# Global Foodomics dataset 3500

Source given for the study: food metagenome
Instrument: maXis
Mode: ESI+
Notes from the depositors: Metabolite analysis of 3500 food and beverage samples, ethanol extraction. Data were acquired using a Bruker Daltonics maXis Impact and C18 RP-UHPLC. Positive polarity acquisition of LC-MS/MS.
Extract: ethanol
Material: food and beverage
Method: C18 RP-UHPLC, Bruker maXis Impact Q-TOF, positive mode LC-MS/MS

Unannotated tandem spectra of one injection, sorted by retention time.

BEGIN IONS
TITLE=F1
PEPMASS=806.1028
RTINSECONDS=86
185.079 62
186.082 6
622.034 6
644.012 100
645.011 14
END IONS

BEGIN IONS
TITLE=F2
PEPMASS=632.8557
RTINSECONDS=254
72.083 28
116.071 62
155.081 36
169.134 53
181.097 68
197.127 46
199.109 57
209.093 100
227.103 58
280.168 67
326.174 30
393.249 37
421.242 33
573.319 28
END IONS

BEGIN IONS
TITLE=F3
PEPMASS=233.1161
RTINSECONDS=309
135.103 9
146.093 6
147.109 5
158.099 5
161.084 8
162.092 8
173.086 8
174.092 6
175.101 15
176.105 10
189.078 28
204.103 100
205.107 12
216.039 6
END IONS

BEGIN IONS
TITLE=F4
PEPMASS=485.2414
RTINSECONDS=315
239.094 100
240.097 16
254.060 3
254.116 63
255.120 9
END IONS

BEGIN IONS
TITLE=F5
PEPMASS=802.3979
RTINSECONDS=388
152.070 18
220.036 9
294.079 7
337.275 84
338.280 15
478.296 7
538.295 21
539.300 7
556.304 100
557.308 30
586.312 23
604.332 8
766.375 10
802.399 13
END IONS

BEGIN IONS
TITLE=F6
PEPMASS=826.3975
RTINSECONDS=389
140.071 8
152.073 20
361.274 60
362.278 21
562.292 19
580.304 100
581.305 39
582.308 10
610.310 17
628.317 13
790.384 9
808.385 8
824.379 11
826.398 11
END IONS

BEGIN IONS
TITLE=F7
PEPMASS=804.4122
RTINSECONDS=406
122.061 6
152.071 27
188.094 7
220.036 7
339.290 79
340.295 20
480.310 6
540.309 19
558.321 100
559.323 32
588.330 18
606.342 15
768.390 8
804.415 7
END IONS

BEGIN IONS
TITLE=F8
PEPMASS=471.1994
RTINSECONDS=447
149.026 17
217.087 4
235.101 6
383.115 9
471.198 100
END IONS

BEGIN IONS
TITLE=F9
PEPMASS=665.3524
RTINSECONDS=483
184.072 4
540.004 5
622.026 81
623.033 11
663.244 4
663.331 3
663.464 71
665.351 100
END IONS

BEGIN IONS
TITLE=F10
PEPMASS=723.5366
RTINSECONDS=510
184.074 4
353.270 11
354.273 2
379.280 3
393.263 100
394.263 16
395.272 4
395.316 4
721.509 6
END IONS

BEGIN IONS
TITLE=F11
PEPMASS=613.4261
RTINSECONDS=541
310.271 3
395.280 3
613.428 100
END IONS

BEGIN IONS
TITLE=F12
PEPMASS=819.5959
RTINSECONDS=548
184.074 100
185.075 15
421.294 99
422.296 32
423.312 4
423.345 4
816.649 3
817.649 4
END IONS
